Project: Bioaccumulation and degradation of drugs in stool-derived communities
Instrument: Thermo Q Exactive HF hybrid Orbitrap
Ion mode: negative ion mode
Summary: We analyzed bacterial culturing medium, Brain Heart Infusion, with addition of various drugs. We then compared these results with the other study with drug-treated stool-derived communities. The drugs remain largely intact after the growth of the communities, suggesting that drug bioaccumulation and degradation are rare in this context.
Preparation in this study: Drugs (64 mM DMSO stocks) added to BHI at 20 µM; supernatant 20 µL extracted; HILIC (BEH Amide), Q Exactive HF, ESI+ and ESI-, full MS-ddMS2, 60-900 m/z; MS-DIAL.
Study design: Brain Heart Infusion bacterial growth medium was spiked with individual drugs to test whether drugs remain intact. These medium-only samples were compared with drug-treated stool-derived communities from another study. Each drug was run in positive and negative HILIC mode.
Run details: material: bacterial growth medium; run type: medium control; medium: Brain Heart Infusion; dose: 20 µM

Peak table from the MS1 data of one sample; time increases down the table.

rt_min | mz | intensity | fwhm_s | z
2.60 | 246.062 | 4.5e5 | 2 | -
2.60 | 393.188 | 4.4e5 | 3 | -
2.60 | 204.051 | 4.2e5 | 4 | -
2.60 | 445.231 | 4.0e5 | 2 | -
2.60 | 61.987 | 3.9e5 | 3 | -
2.60 | 213.088 | 3.8e5 | 1 | -
2.60 | 439.220 | 3.7e5 | 3 | -
2.60 | 126.019 | 3.4e5 | 2 | -
2.60 | 415.220 | 3.3e5 | 3 | -
2.60 | 352.151 | 2.9e5 | 3 | -
2.60 | 401.204 | 2.8e5 | 5 | -
2.60 | 247.093 | 2.8e5 | 3 | -
2.60 | 416.132 | 2.7e5 | 4 | -
2.60 | 314.173 | 2.3e5 | 5 | -
2.60 | 363.178 | 2.3e5 | 2 | -
2.60 | 371.194 | 1.9e5 | 4 | -
2.60 | 413.204 | 1.8e5 | 3 | -
2.60 | 155.118 | 1.5e5 | 2 | -
2.60 | 92.006 | 1.4e5 | 8 | -
2.60 | 353.157 | 1.4e6 | 2 | 1
2.60 | 275.089 | 1.1e6 | 2 | -
2.60 | 302.172 | 9.4e5 | 3 | 1
2.60 | 205.035 | 9.3e5 | 2 | -
2.60 | 387.061 | 8.3e5 | 2 | -
2.60 | 704.310 | 6.0e5 | 3 | -
2.60 | 228.063 | 5.8e5 | 2 | -
2.60 | 315.093 | 5.4e5 | 2 | -
2.60 | 774.333 | 5.3e5 | 2 | -
2.60 | 435.200 | 5.2e5 | 2 | -
2.60 | 132.066 | 4.9e5 | 2 | -
2.60 | 259.209 | 4.0e5 | 2 | -
2.60 | 359.055 | 3.8e5 | 3 | -
2.60 | 335.146 | 3.8e5 | 2 | -
2.60 | 142.050 | 2.5e5 | 3 | -
2.61 | 447.192 | 1.3e6 | 3 | 1
2.61 | 640.332 | 8.9e5 | 2 | -
2.61 | 292.130 | 5.8e5 | 2 | -
2.61 | 241.081 | 4.2e5 | 2 | -
2.61 | 286.104 | 4.0e5 | 3 | -
2.61 | 163.024 | 3.8e5 | 2 | -
2.61 | 327.118 | 2.5e5 | 2 | -
2.61 | 364.151 | 1.5e5 | 2 | -
2.61 | 389.184 | 1.4e5 | 2 | -
2.62 | 576.235 | 6.1e5 | 2 | -
2.62 | 261.073 | 5.2e5 | 2 | -
2.62 | 159.040 | 4.3e5 | 2 | -
2.62 | 104.034 | 3.8e5 | 2 | -
2.62 | 314.993 | 3.7e5 | 2 | -
2.62 | 349.162 | 3.4e5 | 11 | -
2.62 | 289.141 | 3.1e5 | 8 | -
2.62 | 129.103 | 3.1e5 | 4 | -
2.62 | 233.078 | 2.8e5 | 2 | -
2.62 | 473.153 | 2.3e5 | 2 | -
2.62 | 141.066 | 2.1e5 | 2 | -
2.62 | 60.765 | 1.8e5 | 2 | -
2.62 | 469.206 | 1.4e5 | 2 | -
2.62 | 241.119 | 1.2e5 | 2 | -
2.62 | 431.142 | 1.0e6 | 2 | -
2.62 | 475.205 | 7.7e5 | 2 | -
2.62 | 351.105 | 7.5e5 | 2 | -
2.62 | 185.056 | 6.5e5 | 2 | -
2.62 | 459.138 | 4.8e5 | 2 | -
2.62 | 283.055 | 3.4e5 | 2 | -
2.62 | 373.123 | 2.7e5 | 3 | -
2.62 | 60.766 | 2.1e5 | 2 | -
2.62 | 229.156 | 1.8e5 | 2 | -
2.62 | 244.059 | 1.6e5 | 2 | -
2.62 | 274.130 | 1.4e5 | 3 | -
2.62 | 171.077 | 1.3e5 | 2 | -
2.63 | 188.092 | 7.5e5 | 7 | -
2.63 | 329.060 | 4.7e5 | 2 | -
2.63 | 433.194 | 3.4e5 | 2 | -
2.63 | 121.029 | 3.4e5 | 8 | -
2.63 | 407.167 | 3.2e5 | 2 | -
2.63 | 64.783 | 2.6e5 | 3 | -
2.63 | 327.168 | 2.4e5 | 5 | -
2.63 | 399.273 | 2.3e5 | 4 | -
2.63 | 64.782 | 2.3e5 | 3 | -
2.63 | 185.006 | 2.2e5 | 9 | -
2.63 | 406.183 | 2.0e5 | 3 | -
2.63 | 245.078 | 1.9e5 | 10 | -
2.63 | 385.257 | 1.7e5 | 2 | -
2.63 | 376.136 | 1.5e5 | 4 | -
2.63 | 503.200 | 1.5e5 | 2 | -
2.64 | 275.071 | 6.0e5 | 2 | -
2.64 | 854.428 | 5.4e5 | 2 | 1
2.64 | 191.003 | 3.6e5 | 3 | -
2.64 | 301.131 | 2.7e5 | 2 | -
2.64 | 365.156 | 1.7e5 | 4 | -
2.64 | 278.115 | 1.7e5 | 2 | -
2.65 | 331.113 | 6.0e5 | 3 | -
2.65 | 435.246 | 4.9e5 | 2 | -
2.65 | 474.221 | 2.4e5 | 2 | -
2.65 | 277.123 | 2.1e5 | 4 | -
2.65 | 289.937 | 1.5e5 | 2 | -
2.65 | 366.215 | 1.4e5 | 3 | -
2.65 | 315.093 | 9.8e5 | 2 | -
2.65 | 355.199 | 7.7e5 | 2 | -
2.65 | 395.131 | 6.9e5 | 3 | -
2.65 | 331.171 | 4.7e5 | 3 | -
